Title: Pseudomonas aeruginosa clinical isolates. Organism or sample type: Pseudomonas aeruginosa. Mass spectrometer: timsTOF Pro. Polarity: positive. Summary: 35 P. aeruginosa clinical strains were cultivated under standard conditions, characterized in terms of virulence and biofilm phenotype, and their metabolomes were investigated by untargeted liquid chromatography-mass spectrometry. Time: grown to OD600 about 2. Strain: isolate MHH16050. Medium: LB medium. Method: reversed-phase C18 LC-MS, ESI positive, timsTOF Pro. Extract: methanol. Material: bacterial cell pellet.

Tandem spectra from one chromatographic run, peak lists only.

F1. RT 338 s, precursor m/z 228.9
70.7,"100.0";86.6,"18.9";141.2,"13.0";169.0,"7.5";210.9,"6.9"

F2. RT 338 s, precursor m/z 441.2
70.7,"100.0";84.6,"10.3";130.2,"8.1";147.1,"21.0";169.1,"21.6";197.0,"4.5";226.9,"6.4";243.9,"91.5";244.9,"9.4"

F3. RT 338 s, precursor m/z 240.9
56.8,"36.4";69.7,"19.2";70.7,"33.1";82.6,"15.4";82.6,"35.0";83.6,"27.1";84.6,"14.2";84.6,"83.3";85.6,"47.6";86.6,"86.6";95.5,"22.4";110.4,"100.0";112.4,"16.9";113.3,"23.1";113.4,"18.8";141.2,"18.4";152.2,"7.8";156.1,"18.6";170.0,"6.6";197.0,"6.8"

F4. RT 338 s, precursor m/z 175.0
57.7,"7.5";59.8,"22.1";72.7,"15.5";77.6,"27.9";85.5,"4.9";87.5,"9.9";87.5,"6.0";91.5,"12.0";102.4,"5.9";103.4,"35.7";105.4,"4.9";113.3,"15.8";118.3,"35.1";128.2,"10.3";130.2,"100.0";131.2,"5.3";156.1,"4.3";157.1,"79.9";158.1,"12.3"

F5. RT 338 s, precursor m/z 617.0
70.7,"7.3";72.7,"4.1";97.5,"57.1";98.5,"6.9";112.4,"6.0";136.2,"100.0";137.2,"6.9";152.1,"18.4";173.0,"4.6";187.0,"10.9";249.8,"5.1";463.3,"18.4";464.3,"5.6"

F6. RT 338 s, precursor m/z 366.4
70.7,"100.0";91.5,"17.2";119.3,"10.8";136.2,"53.3";202.9,"98.4";203.9,"12.2";232.9,"7.2"

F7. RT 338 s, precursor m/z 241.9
56.8,"16.2";67.7,"11.9";69.7,"11.0";70.7,"18.8";82.6,"24.7";83.6,"17.9";84.6,"16.8";84.6,"56.1";85.6,"23.6";86.6,"52.9";110.4,"32.2";110.4,"65.6";112.4,"13.6";113.3,"13.1";141.2,"66.8";152.2,"5.8";153.6,"11.0";156.1,"45.0";166.0,"4.2";167.0,"7.2";169.0,"6.6";170.0,"6.8";197.0,"19.6";224.9,"100.0";225.9,"11.7";241.9,"14.4"

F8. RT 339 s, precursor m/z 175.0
55.8,"6.4";59.8,"14.2";72.7,"14.1";77.6,"41.3";87.5,"13.8";87.5,"8.2";89.5,"6.4";91.5,"11.9";96.9,"6.6";103.4,"6.8";103.4,"18.4";105.4,"7.0";105.4,"21.4";105.9,"7.0";110.9,"7.0";111.9,"5.5";113.3,"12.1";118.3,"44.5";130.2,"100.0";131.2,"21.2";155.1,"5.4";156.1,"9.1";157.1,"52.2";158.1,"10.4";158.1,"4.1";159.0,"9.0"

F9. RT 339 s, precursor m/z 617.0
70.7,"6.2";97.5,"55.6";136.2,"100.0";152.1,"11.3";173.0,"4.0";180.9,"4.5";187.0,"9.8";463.3,"14.1"

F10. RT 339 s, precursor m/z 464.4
56.8,"19.7";69.7,"6.0";70.7,"28.2";74.7,"6.1";84.6,"34.3";84.6,"7.1";86.6,"100.0";87.6,"10.1";97.5,"4.1";102.4,"15.5";125.3,"6.9";136.2,"12.3";153.1,"4.6";181.0,"5.9";216.9,"22.3";218.9,"13.2";230.9,"14.5";231.9,"6.0";244.8,"29.5";244.8,"4.6";294.0,"4.0";358.3,"4.8";399.7,"6.0"

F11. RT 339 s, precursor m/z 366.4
70.7,"91.3";71.7,"5.2";91.5,"20.2";119.3,"7.0";136.2,"54.0";137.2,"5.8";202.9,"100.0";203.9,"10.3";232.9,"9.3"

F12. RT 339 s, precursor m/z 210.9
45.9,"9.0";55.8,"14.4";69.7,"29.2";70.7,"30.1";70.7,"10.9";84.6,"10.9";85.6,"34.8";86.6,"10.4";89.6,"10.6";95.5,"9.8";98.5,"17.5";98.5,"13.0";110.4,"11.2";113.3,"28.4";113.4,"99.4";120.3,"16.7";128.1,"5.1";138.2,"5.8";141.2,"100.0";154.1,"10.1";167.1,"10.9";169.0,"24.2";170.0,"5.1";183.0,"13.8";197.9,"8.0";210.9,"7.7"

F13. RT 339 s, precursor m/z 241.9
56.8,"19.8";69.7,"15.8";82.6,"16.8";83.6,"10.9";84.6,"20.8";84.6,"70.7";85.6,"39.6";86.6,"52.2";110.4,"17.1";110.4,"43.1";112.4,"11.5";113.3,"9.4";113.4,"17.0";129.3,"25.7";141.2,"58.1";152.2,"19.8";156.1,"36.4";167.0,"4.7";169.1,"5.4";170.0,"4.1";176.5,"10.8";197.0,"38.7";198.0,"7.5";224.9,"100.0";225.9,"14.2";241.9,"29.0"

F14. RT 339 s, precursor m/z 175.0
51.8,"4.2";59.8,"12.4";72.7,"7.2";77.6,"15.9";87.5,"9.4";87.5,"7.3";91.5,"9.9";103.4,"28.4";105.4,"6.9";105.4,"11.2";117.3,"4.9";118.3,"23.6";119.3,"5.3";130.2,"100.0";133.7,"4.4";140.1,"8.1";157.1,"50.6";158.1,"10.7";159.0,"8.4"

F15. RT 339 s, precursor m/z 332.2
69.7,"9.1";70.7,"4.3";84.6,"21.3";84.6,"7.2";86.6,"100.0";87.6,"5.2";90.5,"8.1";102.4,"7.1";200.9,"33.2";214.9,"22.8";242.9,"5.6"

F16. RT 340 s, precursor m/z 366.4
70.7,"100.0";71.7,"5.1";91.5,"23.7";119.3,"7.7";136.2,"48.9";147.1,"4.3";202.9,"94.2";203.9,"5.8";232.9,"7.3"

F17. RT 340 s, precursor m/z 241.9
56.8,"14.8";67.7,"8.7";69.7,"11.1";70.7,"10.3";82.6,"12.0";84.6,"57.6";85.6,"30.3";86.6,"42.5";95.5,"7.4";110.4,"13.6";110.4,"35.4";112.4,"16.0";113.3,"6.4";113.4,"17.9";129.3,"15.3";141.2,"41.9";152.2,"12.7";156.1,"24.1";170.0,"4.7";197.0,"34.4";224.9,"100.0";225.9,"10.8";241.9,"17.1"

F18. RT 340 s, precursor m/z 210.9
45.9,"5.1";56.8,"7.2";70.7,"20.1";72.7,"6.6";77.6,"6.4";84.6,"6.9";84.6,"15.1";85.6,"16.9";86.6,"27.0";89.6,"9.2";96.5,"21.5";97.5,"6.9";105.4,"7.4";113.3,"9.2";113.4,"70.8";141.2,"100.0";142.2,"6.1";147.1,"6.1";154.1,"5.9";166.0,"4.0";166.0,"5.5";167.0,"4.0";168.0,"5.1";169.0,"4.7";169.0,"5.1";195.0,"4.7";210.9,"4.3"

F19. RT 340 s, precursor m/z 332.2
69.7,"10.4";84.6,"20.4";86.6,"100.0";87.6,"4.0";90.5,"6.6";200.9,"30.0";214.9,"15.9"

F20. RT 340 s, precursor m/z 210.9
45.9,"5.3";69.7,"11.9";70.7,"10.6";73.7,"8.8";84.6,"7.3";85.6,"57.5";86.6,"18.3";89.6,"14.1";96.5,"21.5";103.4,"7.6";113.3,"31.6";113.4,"59.2";120.3,"17.8";130.2,"5.8";133.2,"7.7";141.2,"100.0";142.2,"9.3";169.0,"14.3";194.9,"5.3";210.9,"4.2"

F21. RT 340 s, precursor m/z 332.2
69.7,"7.9";84.6,"10.7";86.6,"100.0";90.5,"7.3";102.4,"10.6";200.9,"31.1";214.9,"18.1"

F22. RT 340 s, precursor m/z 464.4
56.8,"11.0";69.7,"6.3";70.7,"22.0";74.7,"6.8";84.6,"18.4";86.6,"100.0";87.6,"5.3";102.4,"13.6";125.3,"7.1";136.2,"4.0";181.0,"14.9";199.9,"4.0";200.9,"4.7";210.9,"5.5";216.9,"20.3";216.9,"5.6";218.9,"18.0";230.9,"17.8";231.9,"4.8";244.8,"33.4";244.8,"7.9";294.0,"5.8";316.1,"6.2";358.3,"7.9";399.7,"7.4";464.4,"4.4"

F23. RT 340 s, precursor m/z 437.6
69.7,"19.5";70.7,"56.3";72.7,"8.8";84.6,"27.6";84.6,"47.9";85.6,"6.8";86.6,"100.0";87.6,"18.4";87.6,"8.9";102.4,"45.0";110.4,"11.1";120.3,"9.1";129.3,"20.7";133.2,"9.1";148.1,"15.5";157.1,"5.3";157.1,"51.6";185.0,"5.4";185.0,"15.6";211.9,"6.9";225.9,"7.0";227.9,"6.5";241.9,"5.5";287.4,"9.5";297.9,"5.8";306.5,"7.6";313.1,"8.0";319.0,"5.1"

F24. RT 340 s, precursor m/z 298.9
55.8,"4.5";70.7,"26.8";84.6,"12.2";86.6,"4.7";92.5,"9.6";97.5,"12.0";110.4,"8.8";119.3,"17.2";120.3,"4.3";136.2,"100.0";137.2,"6.6"

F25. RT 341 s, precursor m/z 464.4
56.8,"7.2";70.7,"25.9";84.6,"13.7";86.6,"100.0";87.6,"5.8";102.4,"9.0";125.3,"5.9";136.2,"5.7";181.0,"10.9";183.0,"4.5";198.9,"4.4";200.9,"4.0";210.9,"6.6";216.9,"16.2";216.9,"5.4";218.9,"30.8";230.9,"23.8";231.9,"5.7";244.8,"41.3";244.8,"11.4";294.0,"4.8";358.3,"4.6";399.7,"5.1";464.4,"4.5"

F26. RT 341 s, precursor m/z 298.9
70.7,"20.2";72.7,"6.4";84.6,"6.8";84.6,"18.8";86.6,"9.9";92.5,"4.4";94.5,"4.1";97.5,"8.0";110.4,"11.0";119.3,"21.6";136.2,"100.0";137.2,"6.7"

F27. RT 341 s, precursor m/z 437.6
70.7,"5.3";70.7,"46.8";84.6,"39.1";84.6,"25.0";85.6,"5.1";86.6,"100.0";87.6,"9.2";102.4,"21.3";110.4,"9.6";114.3,"5.2";120.3,"18.7";129.3,"23.9";130.2,"14.5";132.2,"7.9";141.2,"6.2";148.1,"7.5";157.1,"54.3";158.1,"5.4";167.0,"4.1";185.0,"12.8";211.9,"7.2";215.9,"4.9";240.8,"4.2";241.9,"11.3";263.8,"6.3";287.4,"5.4"

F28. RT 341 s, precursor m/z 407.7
70.7,"100.0";71.7,"4.1";84.6,"19.2";84.6,"4.6";86.6,"7.6";91.5,"23.5";101.5,"5.6";110.4,"6.0";116.3,"4.3";129.3,"8.0";130.2,"9.8";130.3,"4.1";136.2,"43.0";137.2,"4.7";147.1,"31.3";155.1,"4.3";226.9,"7.2";232.9,"9.1";243.9,"95.6";244.9,"7.0";260.9,"5.8";407.7,"4.5"

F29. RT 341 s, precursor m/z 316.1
55.8,"6.4";56.8,"10.5";69.7,"7.4";70.7,"100.0";71.7,"9.5";72.7,"8.7";74.7,"5.9";84.6,"10.9";84.6,"19.0";85.6,"6.2";86.6,"36.7";102.4,"8.6";110.4,"7.8";126.3,"8.2";129.3,"6.1";130.3,"6.7";135.2,"11.8";141.2,"9.8";152.1,"15.4";156.1,"5.5";159.1,"15.1";169.1,"4.3";196.9,"4.3";202.9,"46.3";203.9,"5.9";214.9,"15.0";245.0,"4.3"

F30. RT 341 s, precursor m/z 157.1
51.8,"11.4";61.7,"12.7";63.7,"15.1";73.6,"56.9";77.6,"40.5";79.6,"17.0";84.6,"11.8";90.5,"9.1";102.4,"8.2";103.4,"12.5";107.3,"27.2";108.9,"9.9";112.4,"7.8";117.2,"100.0";126.3,"7.7";128.2,"7.8";130.2,"75.0";140.2,"6.7";157.0,"5.0";157.1,"52.8"

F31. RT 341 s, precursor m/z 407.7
70.7,"100.0";84.6,"11.2";84.6,"5.1";86.6,"6.0";91.5,"10.0";98.5,"5.1";110.4,"4.7";119.3,"9.6";129.3,"5.0";130.2,"12.2";136.2,"34.1";147.1,"30.0";226.9,"6.4";232.9,"15.4";243.9,"85.5";244.9,"14.3";260.9,"8.7"

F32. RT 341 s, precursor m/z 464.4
56.8,"13.3";70.7,"31.8";74.7,"7.7";84.6,"30.0";86.6,"100.0";87.6,"5.7";102.4,"11.8";106.4,"6.4";125.3,"10.8";136.2,"7.2";153.1,"5.7";181.0,"16.5";183.0,"4.4";210.9,"5.0";216.9,"19.2";216.9,"4.8";218.9,"17.3";230.9,"8.1";231.9,"4.2";244.8,"39.1";244.8,"11.4";265.9,"5.2";294.0,"9.4";316.1,"5.2";358.3,"8.9";399.7,"7.4";464.4,"4.8"

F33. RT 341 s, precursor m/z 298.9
70.7,"16.2";72.7,"5.5";84.6,"5.4";84.6,"6.6";86.6,"6.9";92.5,"9.3";97.5,"6.9";110.4,"7.4";119.3,"21.6";129.3,"5.9";136.2,"100.0";137.2,"4.1"

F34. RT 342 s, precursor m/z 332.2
69.7,"4.3";84.6,"9.4";86.6,"100.0";87.6,"4.9";90.5,"4.7";102.4,"8.1";200.9,"38.2";214.9,"22.7";218.9,"6.7";242.9,"6.4"

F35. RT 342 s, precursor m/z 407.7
70.7,"100.0";72.7,"4.7";84.6,"10.2";91.5,"19.1";98.5,"5.1";130.2,"13.1";136.2,"24.8";147.1,"23.2";226.9,"4.3";232.9,"5.0";243.9,"64.1";244.9,"4.6";260.9,"6.6";407.7,"4.1"

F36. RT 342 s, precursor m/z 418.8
55.8,"4.3";56.8,"5.6";70.7,"12.6";72.7,"7.1";84.6,"55.5";84.6,"11.2";85.6,"4.4";86.6,"16.2";102.4,"100.0";103.4,"5.1";110.4,"5.6";114.3,"4.6";129.3,"7.5";130.2,"27.9";148.1,"35.3";240.8,"6.8";258.8,"4.4"

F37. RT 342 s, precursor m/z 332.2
84.6,"7.3";86.6,"100.0";87.6,"5.6";90.5,"6.3";102.4,"8.0";200.9,"44.2";214.9,"24.3";218.9,"6.0";242.9,"8.3"

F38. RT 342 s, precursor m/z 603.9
70.7,"13.2";72.7,"36.8";84.6,"32.9";84.6,"100.0";85.6,"8.8";86.6,"13.1";87.6,"8.1";88.5,"6.9";101.5,"8.4";129.3,"87.2";136.2,"18.8";136.2,"10.5";139.2,"14.6";184.9,"8.4";194.9,"7.8";213.9,"9.4";227.8,"11.5";239.9,"17.8";244.8,"11.0";261.9,"18.2";273.9,"7.4";321.1,"7.6";339.2,"16.3";344.2,"7.3";361.3,"7.0";454.3,"11.3";485.7,"10.3";603.9,"91.1"

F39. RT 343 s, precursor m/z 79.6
47.8,"16.7";48.8,"5.0";61.8,"4.2";62.7,"7.2";63.7,"12.5";64.7,"100.0";79.6,"38.0"

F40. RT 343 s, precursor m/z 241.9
70.7,"4.4";84.6,"27.8";85.6,"9.8";86.6,"19.7";112.4,"10.1";113.3,"4.6";113.4,"6.7";129.3,"6.8";141.2,"36.2";152.2,"4.5";169.0,"6.1";197.0,"21.5";224.9,"100.0";225.9,"10.1";241.9,"24.4"

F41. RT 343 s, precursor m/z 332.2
69.7,"6.0";84.6,"14.5";86.6,"100.0";87.6,"5.2";90.5,"6.0";102.4,"10.9";200.9,"30.7";214.9,"14.6";218.9,"4.3";242.9,"4.0"

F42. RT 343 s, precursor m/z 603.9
55.8,"4.9";70.7,"6.3";72.7,"28.2";84.6,"10.2";84.6,"64.6";86.6,"7.1";87.6,"4.7";98.5,"5.1";111.4,"7.2";129.3,"100.0";130.2,"7.4";136.2,"13.8";136.2,"7.3";139.2,"6.5";141.2,"4.3";148.1,"4.4";184.9,"5.5";209.9,"4.8";213.9,"4.6";239.9,"13.7";244.8,"7.8";261.9,"17.9";321.1,"6.9";339.2,"17.9";454.3,"6.7";557.9,"4.5";586.5,"13.6";603.9,"77.1"

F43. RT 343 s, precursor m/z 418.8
70.7,"7.6";72.7,"11.1";84.6,"88.2";86.6,"6.7";102.4,"100.0";103.4,"5.8";114.3,"8.2";129.3,"4.9";130.2,"21.3";142.1,"4.1";148.1,"30.5";200.9,"4.7";240.8,"8.7";258.8,"6.2"

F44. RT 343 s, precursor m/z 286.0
55.8,"9.2";56.8,"4.4";69.7,"10.9";70.7,"100.0";72.7,"60.8";73.7,"4.2";84.6,"12.3";84.6,"35.1";86.6,"48.8";88.5,"7.5";102.4,"4.0";116.3,"31.9";129.3,"9.1";130.3,"5.6";143.2,"11.9"

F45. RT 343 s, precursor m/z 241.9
69.7,"4.0";70.7,"4.6";84.6,"30.8";85.6,"9.1";86.6,"22.6";112.4,"5.8";113.3,"8.6";113.4,"9.7";129.3,"10.8";141.2,"43.3";142.2,"4.4";152.2,"5.1";169.0,"5.2";197.0,"26.3";224.9,"100.0";225.9,"10.8";241.9,"24.7"

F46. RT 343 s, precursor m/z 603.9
55.8,"5.6";72.7,"38.0";84.6,"13.7";84.6,"82.6";85.6,"5.0";87.6,"7.5";97.5,"5.3";101.5,"5.2";129.3,"100.0";130.2,"6.6";130.3,"10.4";136.2,"10.9";139.2,"10.5";184.9,"5.8";213.9,"10.2";221.9,"5.6";239.9,"18.9";244.8,"9.0";261.9,"26.5";321.1,"9.1";339.2,"16.1";361.3,"7.1";437.1,"6.6";454.3,"8.6";455.3,"4.6";485.7,"5.1";586.5,"12.1";603.9,"73.3"

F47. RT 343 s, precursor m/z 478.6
56.8,"13.6";70.7,"11.7";72.7,"23.8";74.7,"46.1";84.6,"100.0";84.6,"22.5";85.6,"8.9";86.6,"32.8";101.5,"14.6";102.4,"47.7";112.4,"15.7";118.3,"22.8";129.3,"8.3";140.2,"24.6";157.1,"33.2";158.1,"7.8";168.0,"9.4";183.0,"21.7";185.0,"11.6";185.0,"9.3";202.9,"98.1";210.9,"11.6";212.9,"9.3";228.9,"89.8";229.9,"9.0";230.8,"94.1";231.8,"9.0";246.9,"12.8"

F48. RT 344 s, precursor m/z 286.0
55.8,"13.9";56.8,"11.1";58.8,"5.1";69.7,"11.0";70.7,"100.0";71.7,"5.8";72.7,"99.3";84.6,"6.6";84.6,"37.3";86.6,"57.2";110.4,"10.5";116.3,"47.5";129.3,"8.9";130.3,"5.1";139.2,"5.2";143.2,"14.9";173.0,"5.1"

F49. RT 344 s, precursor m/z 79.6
47.8,"14.1";62.8,"16.2";63.7,"16.8";64.7,"100.0";79.6,"34.2"

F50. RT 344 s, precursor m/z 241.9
84.6,"27.9";85.6,"5.7";86.6,"15.7";112.4,"9.7";113.3,"6.0";113.4,"7.8";129.3,"4.4";141.2,"32.2";152.2,"4.3";169.0,"9.6";197.0,"23.8";224.9,"100.0";225.9,"12.5";241.9,"25.6"

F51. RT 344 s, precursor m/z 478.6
56.8,"7.3";70.7,"12.6";72.7,"24.9";74.7,"55.4";84.6,"78.2";84.6,"13.8";85.6,"8.9";86.6,"32.8";101.5,"5.3";102.4,"40.3";112.4,"9.2";118.3,"22.7";129.3,"6.2";140.2,"13.2";157.1,"23.7";183.0,"23.2";185.0,"10.0";202.9,"100.0";203.9,"8.4";212.9,"5.3";228.9,"77.5";229.9,"8.4";230.8,"81.9";231.8,"9.9";240.8,"6.5";246.9,"13.2";258.8,"7.2";360.3,"8.8"
